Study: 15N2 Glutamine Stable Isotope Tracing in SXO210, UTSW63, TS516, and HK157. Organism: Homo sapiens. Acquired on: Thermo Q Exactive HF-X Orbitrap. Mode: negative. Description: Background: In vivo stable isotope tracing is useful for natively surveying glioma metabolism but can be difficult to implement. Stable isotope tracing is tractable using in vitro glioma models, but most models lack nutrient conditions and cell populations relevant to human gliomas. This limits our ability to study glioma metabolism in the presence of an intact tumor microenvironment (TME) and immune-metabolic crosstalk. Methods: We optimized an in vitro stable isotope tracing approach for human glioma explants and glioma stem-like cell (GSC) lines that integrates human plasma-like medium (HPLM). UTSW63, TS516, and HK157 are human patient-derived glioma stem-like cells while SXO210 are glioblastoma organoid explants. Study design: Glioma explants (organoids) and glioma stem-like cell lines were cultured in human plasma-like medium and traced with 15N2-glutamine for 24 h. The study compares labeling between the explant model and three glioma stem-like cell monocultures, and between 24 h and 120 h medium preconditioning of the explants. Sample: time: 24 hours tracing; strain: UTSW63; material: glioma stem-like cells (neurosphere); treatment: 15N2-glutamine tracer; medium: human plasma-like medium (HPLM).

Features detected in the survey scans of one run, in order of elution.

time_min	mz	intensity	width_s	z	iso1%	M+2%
7.53	357.031	3.7e4	5	-	-	-
7.53	417.001	3.5e4	5	-	-	-
7.55	211.001	2.4e5	7	-	-	-
7.55	271.102	1.5e5	6	-	-	-
7.55	173.957	1.2e5	64	-	-	-
7.55	161.045	1.1e5	30	-	-	-
7.55	230.016	9.7e4	8	-	-	-
7.55	131.035	7.6e4	35	-	-	-
7.55	245.979	7.3e4	10	-	-	-
7.55	189.003	4.6e4	6	-	-	-
7.57	298.114	4.5e5	6	-	-	-
7.57	125.001	9.9e4	11	-	-	-
7.57	93.046	8.4e4	7	-	-	-
7.57	210.002	7.6e4	13	-	-	-
7.57	198.015	6.3e4	11	-	-	-
7.57	334.125	6.1e4	5	-	-	-
7.57	116.928	5.9e4	13	-	-	-
7.57	307.113	5.6e4	6	-	-	-
7.57	95.014	5.4e4	21	-	-	-
7.57	213.186	3.4e4	30	-	-	-
7.57	73.018	3.2e4	48	-	-	-
7.59	176.009	2.8e5	5	-	-	-
7.59	176.044	1.1e5	6	-	-	-
7.59	72.009	1.0e5	11	-	-	-
7.59	180.087	9.1e4	10	-	-	-
7.59	239.039	8.1e4	8	-	-	-
7.59	140.986	6.8e4	10	-	-	-
7.59	110.072	5.4e4	8	-	-	-
7.59	182.020	5.1e4	28	-	-	-
7.59	118.075	4.5e4	5	-	-	-
7.59	149.045	3.3e4	38	-	-	-
7.61	214.017	7.7e4	6	-	-	-
7.61	96.976	5.5e4	17	-	-	-
7.61	157.006	5.3e4	23	-	-	-
7.61	316.879	5.2e4	5	-	-	-
7.61	154.965	4.8e4	31	-	-	-
7.63	252.038	3.2e5	6	-	-	-
7.63	254.035	1.3e5	6	-	-	-
7.63	197.010	5.0e4	21	-	-	-
7.63	321.027	4.8e4	18	-	-	-
7.63	74.962	4.2e4	6	-	-	-
7.64	284.774	2.8e5	6	-	-	-
7.64	268.800	1.7e5	6	-	-	-
7.64	270.798	1.3e5	6	-	-	-
7.64	266.803	1.1e5	6	-	-	-
7.64	298.751	1.1e5	7	-	-	-
7.64	127.999	7.3e4	38	-	-	-
7.64	174.828	5.2e4	6	-	-	-
7.64	119.059	4.5e4	12	-	-	-
7.66	80.917	3.4e5	5	-	-	-
7.66	170.833	2.9e5	6	-	-	-
7.66	152.883	2.7e5	7	-	-	-
7.66	78.919	2.6e5	6	-	-	-
7.66	150.886	2.4e5	7	-	-	-
7.66	286.772	2.3e5	6	-	-	-
7.66	282.777	2.1e5	5	-	-	-
7.66	300.748	1.8e5	6	-	-	-
7.66	80.965	1.8e5	5	-	-	-
7.66	172.830	1.6e5	6	-	-	-
7.66	226.816	1.4e5	7	-	-	-
7.66	205.026	1.3e5	176	-	-	-
7.66	210.842	1.2e5	5	-	-	-
7.66	166.860	1.1e5	7	-	-	-
7.66	140.071	9.9e4	5	-	-	-
7.66	327.181	9.8e4	21	-	-	-
7.66	208.845	9.6e4	5	-	-	-
7.66	115.015	8.7e4	49	-	-	-
7.66	225.013	8.4e4	6	-	-	-
7.66	141.020	8.3e4	36	-	-	-
7.66	224.819	8.1e4	7	-	-	-
7.66	316.722	6.8e4	5	-	-	-
7.66	367.033	5.0e4	22	-	-	-
7.66	252.016	3.7e4	13	-	-	-
7.68	72.943	6.4e5	3	-	-	-
7.68	290.088	4.7e5	5	-	-	-
7.68	156.043	3.7e5	9	-	-	-
7.68	181.015	2.9e5	12	-	-	-
7.68	144.869	2.2e5	10	-	-	-
7.68	92.944	1.9e5	9	-	-	-
7.68	163.840	1.9e5	11	-	-	-
7.68	302.746	1.5e5	7	-	-	-
7.68	315.041	1.5e5	11	-	-	-
7.68	272.088	1.3e5	8	-	-	-
7.68	94.942	1.2e5	6	-	-	-
7.68	112.897	1.0e5	9	-	-	-
7.68	158.040	9.7e4	9	-	-	-
7.68	248.054	7.6e4	13	-	-	-
7.68	471.184	6.8e4	9	-	-	-
7.68	154.097	6.0e4	15	-	-	-
7.68	272.964	5.3e4	5	-	-	-
7.68	155.059	4.9e4	8	-	-	-
7.68	385.111	3.8e4	7	-	-	-
7.70	145.061	6.5e5	6	-	-	-
7.70	112.896	2.4e5	10	-	-	-
7.70	288.120	2.2e5	8	-	-	-
7.70	142.972	2.2e5	6	-	-	-
7.70	379.908	2.0e5	9	-	-	-
7.70	196.074	1.9e5	8	-	-	-
7.70	246.057	1.9e5	13	-	-	-
7.70	146.866	1.8e5	7	-	-	-
7.70	301.931	1.7e5	7	-	-	-
7.70	315.904	1.3e5	8	-	-	-
7.70	233.924	1.1e5	7	-	-	-
7.70	277.931	9.9e4	8	-	-	-
7.70	196.064	8.2e4	22	-	-	-
7.70	318.887	7.0e4	5	-	-	-
7.72	346.891	5.0e5	9	-	-	-
7.72	259.920	4.8e5	11	-	-	-
7.72	380.905	4.3e5	9	1	30	21
7.72	94.990	3.0e5	7	-	-	-
7.72	440.871	2.0e5	7	-	-	-
7.72	140.975	2.0e5	6	-	-	-
7.72	74.940	1.6e5	8	-	-	-
7.72	195.976	1.4e5	6	-	-	-
7.72	87.972	1.2e5	5	-	-	-
7.72	242.961	1.1e5	6	-	-	-
7.72	193.979	9.5e4	5	-	-	-
7.72	89.969	9.4e4	5	-	-	-
7.72	94.908	9.4e4	10	-	-	-
7.72	387.003	7.1e4	9	-	-	-
7.72	241.964	6.9e4	5	-	-	-
7.72	362.894	6.3e4	5	-	-	-
7.74	311.912	3.8e5	9	-	-	-
7.74	302.927	2.9e5	9	-	-	-
7.74	348.888	2.2e5	7	-	-	-
7.74	112.999	2.2e5	49	-	-	-
7.74	234.981	1.7e5	32	-	-	-
7.74	356.915	1.6e5	9	-	-	-
7.74	286.879	1.4e5	7	-	-	-
7.74	275.935	1.4e5	9	-	-	-
7.74	484.878	1.0e5	5	-	-	-
7.74	288.877	9.9e4	6	-	-	-
7.74	316.901	8.5e4	6	-	-	-
7.74	255.898	8.1e4	11	-	-	-
7.74	544.846	7.6e4	5	-	-	-
7.76	125.006	6.7e5	6	-	-	-
7.76	117.019	4.0e5	13	-	-	-
7.76	234.931	3.7e5	8	-	-	-
7.76	406.902	3.7e5	9	1	23	-
7.76	199.954	3.5e5	9	-	-	-
7.76	260.917	2.9e5	9	-	-	-
7.76	102.019	2.7e5	16	-	-	-
7.76	224.855	2.7e5	6	-	-	-
7.76	335.902	2.2e5	6	-	-	-
7.76	211.931	2.0e5	10	-	-	-
7.76	165.837	1.7e5	9	-	-	-
7.76	215.092	1.5e5	32	-	-	-
7.76	236.928	1.4e5	7	-	-	-
7.76	81.953	1.4e5	7	-	-	-
7.76	212.928	1.2e5	13	-	-	-
7.76	92.945	1.1e5	14	-	-	-
7.76	150.889	8.4e4	17	-	-	-
7.76	106.981	8.4e4	8	-	-	-
7.76	234.921	6.3e4	6	-	-	-
7.76	395.868	6.2e4	6	-	-	-
7.78	492.133	6.2e5	5	-	-	-
7.78	329.922	5.9e5	11	-	-	-
7.78	174.964	5.6e5	6	-	-	-
7.78	283.029	5.3e5	11	-	-	-
7.78	94.018	5.1e5	11	-	-	-
7.78	276.931	5.0e5	11	-	-	-
7.78	251.945	3.9e5	9	-	-	-
7.78	159.984	3.7e5	7	-	-	-
7.78	125.004	3.4e5	6	-	-	-
7.78	199.937	3.2e5	8	-	-	-
7.78	385.974	2.9e5	45	-	-	-
7.78	321.965	2.8e5	5	-	-	-
7.78	133.988	2.8e5	11	-	-	-
7.78	306.076	2.7e5	10	-	-	-
7.78	134.894	2.6e5	14	-	-	-
7.78	343.994	2.4e5	9	-	-	-
7.78	183.035	2.2e5	6	-	-	-
7.78	239.924	2.1e5	8	-	-	-
7.78	433.974	2.1e5	5	-	-	-
7.78	96.015	2.1e5	11	-	-	-
7.78	231.017	2.0e5	8	-	-	-
7.78	168.043	1.8e5	5	-	-	-
7.78	173.968	1.7e5	5	-	-	-
7.78	111.947	1.6e5	8	-	-	-
7.78	334.912	1.5e5	11	-	-	-
7.78	251.017	1.5e5	7	-	-	-
7.78	261.072	1.4e5	6	-	-	-
7.78	580.971	1.4e5	5	-	-	-
7.78	344.936	1.3e5	7	-	-	-
7.78	241.921	1.3e5	8	-	-	-
7.78	96.987	1.2e5	13	-	-	-
7.78	299.965	1.2e5	15	-	-	-
7.78	313.857	9.9e4	7	-	-	-
7.78	227.079	9.8e4	10	-	-	-
7.78	103.040	9.0e4	5	-	-	-
7.78	303.927	7.9e4	7	-	-	-
7.78	94.942	7.6e4	10	-	-	-
7.78	335.095	7.0e4	7	-	-	-
7.78	241.029	6.8e4	8	-	-	-
7.78	331.828	6.4e4	10	-	-	-
7.78	142.929	5.8e4	44	-	-	-
7.78	139.015	5.1e4	36	-	-	-
7.80	181.038	6.7e5	6	-	-	-
7.80	341.108	5.0e5	12	1	17	-
7.80	285.989	4.7e5	5	-	-	-
